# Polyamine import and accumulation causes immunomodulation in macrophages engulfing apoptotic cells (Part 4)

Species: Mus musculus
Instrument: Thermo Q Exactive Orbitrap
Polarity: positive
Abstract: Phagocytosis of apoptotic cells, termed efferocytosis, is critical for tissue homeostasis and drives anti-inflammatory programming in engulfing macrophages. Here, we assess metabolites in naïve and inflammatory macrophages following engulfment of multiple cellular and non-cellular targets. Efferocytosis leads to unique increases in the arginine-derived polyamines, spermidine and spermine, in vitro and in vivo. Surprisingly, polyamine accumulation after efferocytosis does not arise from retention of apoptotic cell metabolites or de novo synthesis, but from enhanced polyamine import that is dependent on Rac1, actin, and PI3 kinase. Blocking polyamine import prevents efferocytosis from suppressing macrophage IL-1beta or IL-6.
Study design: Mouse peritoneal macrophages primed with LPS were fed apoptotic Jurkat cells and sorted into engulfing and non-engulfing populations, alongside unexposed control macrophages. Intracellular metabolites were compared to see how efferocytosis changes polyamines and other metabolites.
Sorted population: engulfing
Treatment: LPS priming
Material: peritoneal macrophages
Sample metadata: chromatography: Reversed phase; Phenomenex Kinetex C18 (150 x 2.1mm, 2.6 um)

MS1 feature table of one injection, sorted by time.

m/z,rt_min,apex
690.828,0.62,3.7e5
554.854,0.62,3.5e5
106.038,0.62,3.0e5
540.882,0.62,2.7e5
129.052,0.62,2.6e5
78.032,0.62,2.5e5
201.089,0.62,2.1e5
254.899,0.63,1.5e6
697.848,0.63,1.4e6
694.831,0.63,1.3e6
561.873,0.63,8.8e5
258.899,0.63,8.0e5
830.806,0.63,7.2e5
122.925,0.63,5.6e5
626.843,0.63,1.5e6
197.101,0.63,1.2e6
278.922,0.63,9.2e5
312.857,0.63,8.2e5
433.113,0.63,4.8e5
186.912,0.64,1.6e6
244.870,0.64,1.1e6
204.922,0.64,4.1e5
79.990,0.64,4.1e5
246.867,0.64,3.7e5
112.896,0.64,1.5e6
113.108,0.64,1.4e6
121.975,0.64,1.1e6
114.893,0.64,5.1e5
302.828,0.64,4.5e5
123.972,0.64,3.9e5
304.826,0.64,3.8e5
454.748,0.64,3.6e5
100.917,0.64,1.9e5
440.724,0.65,1.4e6
212.839,0.65,1.2e6
142.901,0.65,1.1e6
135.003,0.65,8.0e5
154.880,0.65,7.0e5
191.040,0.65,5.6e5
156.877,0.65,5.1e5
169.058,0.65,4.7e5
147.076,0.65,1.6e6
370.740,0.65,1.4e6
380.921,0.65,1.3e6
148.060,0.65,1.3e6
270.797,0.65,1.3e6
214.836,0.65,1.3e6
130.050,0.65,1.2e6
258.110,0.65,1.0e6
260.814,0.65,9.9e5
376.731,0.65,8.7e5
552.800,0.65,8.2e5
434.690,0.65,7.7e5
330.752,0.65,7.2e5
390.708,0.65,7.2e5
434.886,0.65,6.8e5
554.797,0.65,6.6e5
428.699,0.65,6.6e5
498.836,0.65,5.8e5
334.943,0.65,5.7e5
670.714,0.65,5.4e5
394.898,0.65,5.4e5
446.669,0.65,5.0e5
612.756,0.65,5.0e5
448.666,0.65,5.0e5
438.880,0.65,4.7e5
336.940,0.65,4.7e5
510.816,0.65,4.5e5
610.759,0.65,4.5e5
668.717,0.65,4.3e5
512.813,0.65,3.6e5
782.441,0.65,3.4e5
460.909,0.65,3.1e5
672.711,0.65,2.8e5
504.628,0.65,2.6e5
520.865,0.65,2.3e5
780.443,0.65,2.3e5
608.762,0.65,2.2e5
604.571,0.65,2.0e5
552.604,0.65,1.9e5
566.581,0.65,1.6e5
438.928,0.66,9.3e5
129.102,0.66,6.7e5
556.842,0.66,6.2e5
496.886,0.66,6.2e5
498.883,0.66,6.0e5
440.925,0.66,5.9e5
554.845,0.66,5.3e5
338.985,0.66,4.2e5
450.711,0.66,3.0e5
85.029,0.66,2.8e5
444.672,0.66,2.6e5
365.105,0.66,2.3e5
500.880,0.66,1.8e5
546.612,0.66,3.6e5
131.118,0.66,3.5e5
216.880,0.66,2.7e5
127.039,0.66,1.9e5
448.714,0.66,1.7e5
146.117,0.67,1.4e6
244.092,0.67,5.8e5
518.672,0.67,2.0e5
422.786,0.67,1.6e5
144.102,0.67,1.3e5
688.553,0.67,1.2e5
320.770,0.67,1.2e5
588.610,0.67,1.2e5
148.043,0.67,1.5e6
178.122,0.67,1.5e6
118.123,0.67,1.4e6
86.097,0.67,9.2e5
124.087,0.67,8.3e5
250.079,0.67,7.7e5
308.090,0.67,7.2e5
228.097,0.67,6.9e5
129.052,0.67,5.8e5
182.081,0.67,5.5e5
222.112,0.67,4.5e5
123.081,0.67,3.7e5
123.092,0.67,2.1e5
79.022,0.67,1.8e5
229.154,0.67,1.7e5
127.050,0.67,1.7e5
690.551,0.67,1.6e5
109.076,0.67,1.4e5
300.815,0.67,1.4e5
610.609,0.67,1.3e5
634.588,0.67,1.3e5
136.112,0.67,1.3e5
278.833,0.67,1.2e5
430.696,0.68,1.5e6
398.760,0.68,1.4e6
456.719,0.68,1.3e6
376.779,0.68,1.3e6
396.763,0.68,1.2e6
153.139,0.68,1.2e6
120.966,0.68,1.1e6
434.737,0.68,1.0e6
124.938,0.68,1.0e6
374.782,0.68,9.5e5
454.722,0.68,8.9e5
490.651,0.68,8.8e5
458.716,0.68,8.6e5
318.773,0.68,8.1e5
173.078,0.68,7.9e5
436.734,0.68,7.7e5
400.757,0.68,7.2e5
488.654,0.68,6.9e5
298.818,0.68,6.9e5
514.678,0.68,6.9e5
268.893,0.68,6.5e5
432.740,0.68,6.3e5
492.648,0.68,6.1e5
276.836,0.68,6.1e5
320.817,0.68,5.8e5
356.776,0.68,5.6e5
516.675,0.68,5.6e5
354.779,0.68,4.9e5
262.859,0.68,4.9e5
548.609,0.68,4.8e5
496.737,0.68,4.8e5
518.719,0.68,4.6e5
460.760,0.68,4.3e5
89.072,0.68,4.3e5
334.794,0.68,4.3e5
386.714,0.68,4.2e5
288.859,0.68,4.0e5
472.693,0.68,4.0e5
414.734,0.68,3.8e5
574.633,0.68,3.8e5
80.951,0.68,3.7e5
516.722,0.68,3.7e5
572.636,0.68,3.6e5
576.678,0.68,3.4e5
332.797,0.68,3.3e5
412.737,0.68,3.3e5
150.128,0.68,3.2e5
512.681,0.68,3.2e5
486.657,0.68,2.9e5
506.625,0.68,2.6e5
460.713,0.68,2.5e5
334.747,0.68,2.5e5
392.753,0.68,2.5e5
436.687,0.68,2.4e5
474.690,0.68,2.4e5
482.742,0.68,2.3e5
470.696,0.68,2.3e5
578.675,0.68,2.2e5
630.595,0.68,2.2e5
574.680,0.68,2.2e5
530.652,0.68,2.2e5
492.695,0.68,2.1e5
390.756,0.68,2.1e5
364.828,0.68,2.0e5
632.592,0.68,2.0e5
576.631,0.68,2.0e5
196.877,0.68,2.0e5
336.791,0.68,1.8e5
550.654,0.68,1.8e5
494.692,0.68,1.6e5
590.607,0.68,1.6e5
358.773,0.68,1.6e5
94.066,0.68,1.5e5
328.852,0.68,1.4e5
592.651,0.68,1.4e5
692.547,0.68,1.3e5
544.615,0.68,1.3e5
528.655,0.68,1.2e5
474.737,0.68,1.2e5
476.735,0.68,1.1e5
238.862,0.68,1.2e6
217.104,0.68,1.1e6
296.820,0.68,9.0e5
400.805,0.68,8.0e5
274.838,0.68,7.9e5
202.903,0.68,6.8e5
378.823,0.68,6.6e5
344.843,0.68,6.4e5
342.799,0.68,6.3e5
378.775,0.68,5.6e5
284.841,0.68,4.7e5
380.820,0.68,4.5e5
458.763,0.68,4.5e5
240.859,0.68,4.0e5
494.740,0.68,3.6e5
358.820,0.68,3.5e5
166.934,0.68,3.2e5
182.902,0.68,2.9e5
210.935,0.68,2.7e5
520.717,0.68,2.7e5
498.734,0.68,2.4e5
480.745,0.68,2.2e5
440.776,0.68,2.0e5
532.649,0.68,2.0e5
306.870,0.68,1.9e5
570.639,0.68,1.9e5
500.928,0.68,1.8e5
452.708,0.68,1.7e5
416.779,0.68,1.7e5
634.636,0.68,1.7e5
552.651,0.68,1.6e5
580.719,0.68,1.6e5
534.694,0.68,1.5e5
418.776,0.68,1.5e5
512.711,0.68,1.4e5
160.920,0.68,1.3e5
462.757,0.68,1.3e5
540.701,0.68,1.3e5
402.754,0.68,1.3e5
452.755,0.68,1.2e5
155.043,0.68,1.0e5
402.802,0.69,4.5e5
80.050,0.69,2.0e5
520.764,0.69,1.9e5
181.930,0.69,1.0e5
322.862,0.70,9.3e5
436.782,0.70,6.1e5
116.995,0.70,5.6e5
336.839,0.70,4.1e5
462.805,0.70,3.0e5
261.130,0.70,2.6e5
500.779,0.70,2.1e5
438.779,0.70,5.9e5
128.143,0.70,3.3e5
166.086,0.70,1.8e5
556.740,0.70,1.5e5
578.722,0.70,1.5e5
524.805,0.70,9.7e4
464.802,0.70,9.4e4
86.061,0.71,9.2e5
144.952,0.71,3.6e5
244.896,0.71,2.8e5
300.862,0.71,2.8e5
522.760,0.71,1.0e5
290.802,0.71,8.9e4
582.764,0.71,8.3e4
112.062,0.71,7.9e4
75.058,0.71,7.5e4
183.974,0.71,1.1e6
404.847,0.71,6.9e5
440.823,0.71,3.0e5
142.943,0.71,2.6e5
560.782,0.71,1.5e5
187.126,0.71,1.5e5
420.821,0.71,1.1e5
403.027,0.71,9.5e4
138.055,0.71,8.5e4
171.149,0.72,1.3e6
278.880,0.72,9.8e5
502.823,0.72,4.2e5
442.969,0.72,3.3e5
498.782,0.72,2.7e5
398.839,0.72,2.7e5
199.180,0.72,2.5e5
264.910,0.72,2.0e5
77.043,0.72,1.4e5
540.946,0.72,1.3e5
266.877,0.72,1.2e5
622.782,0.72,1.2e5
96.045,0.72,1.1e5
215.979,0.72,1.0e5
126.022,0.72,9.7e4
175.913,0.72,9.7e4
325.015,0.72,9.5e4
233.871,0.72,9.2e4
155.081,0.72,8.5e4
228.232,0.72,8.4e4
262.091,0.72,7.5e4
175.090,0.72,7.1e4
284.163,0.72,2.2e5
144.077,0.72,1.6e5
136.021,0.72,1.2e5
360.883,0.73,6.4e5
420.987,0.73,3.2e5
480.842,0.73,3.1e5
98.072,0.73,2.9e5
84.058,0.73,2.6e5
228.097,0.73,1.6e5
268.820,0.73,1.5e5
600.800,0.73,1.4e5
256.898,0.73,1.3e5
374.952,0.73,6.8e4
338.901,0.73,5.3e5
458.860,0.73,2.4e5
251.888,0.73,2.4e5
313.888,0.73,1.7e5
126.066,0.73,1.3e5
214.942,0.73,1.1e5
85.048,0.73,1.1e5
330.820,0.73,1.1e5
121.053,0.73,8.5e4
301.029,0.73,8.3e4
139.123,0.73,8.2e4
80.974,0.73,7.3e4
136.062,0.73,6.9e4
411.865,0.73,6.4e4
308.090,0.74,3.9e5
253.885,0.74,7.3e4
139.050,0.74,5.6e5
100.989,0.74,4.7e5
121.040,0.74,3.4e5
182.103,0.74,1.1e5
250.139,0.74,8.6e4
205.081,0.74,6.6e4
117.074,0.74,6.5e4
249.107,0.74,6.3e4
189.123,0.74,6.3e4
159.076,0.74,4.4e4
148.043,0.75,9.9e5
261.036,0.75,5.5e5
196.961,0.75,4.3e5
315.079,0.75,2.9e5
146.027,0.75,2.4e5
316.960,0.75,1.5e5
142.015,0.75,1.2e5
414.970,0.75,8.6e4
134.045,0.75,8.6e4
153.040,0.75,8.0e4
370.838,0.75,7.9e4
147.031,0.75,7.6e4
225.015,0.75,6.8e4
436.341,0.75,4.3e4
293.097,0.76,1.0e6
102.055,0.76,8.5e5
144.982,0.76,4.9e5
198.097,0.76,4.7e5
128.071,0.76,4.0e5
291.906,0.76,3.8e5
213.983,0.76,3.2e5
332.932,0.76,2.4e5
116.011,0.76,2.1e5
414.177,0.76,1.7e5
180.086,0.76,1.4e5
316.994,0.76,1.4e5
348.856,0.76,1.0e5
218.942,0.76,1.0e5
226.128,0.76,9.4e4
307.997,0.76,7.6e4
296.020,0.76,7.6e4
430.861,0.76,6.9e4
154.086,0.76,6.8e4
326.161,0.76,6.8e4
389.883,0.76,6.4e4
124.076,0.76,5.7e4
109.065,0.76,5.7e4
147.113,0.76,4.5e4
235.092,0.76,4.5e4
150.091,0.76,3.8e4
132.048,0.76,7.5e4
293.944,0.76,6.0e4
209.153,0.76,5.2e4
158.117,0.77,6.0e4
178.086,0.77,4.1e4
136.076,0.77,4.1e5
111.092,0.77,3.5e5
146.980,0.77,1.9e5
124.039,0.77,1.4e5
73.085,0.77,1.3e5
200.007,0.77,1.2e5
110.522,0.77,1.1e5
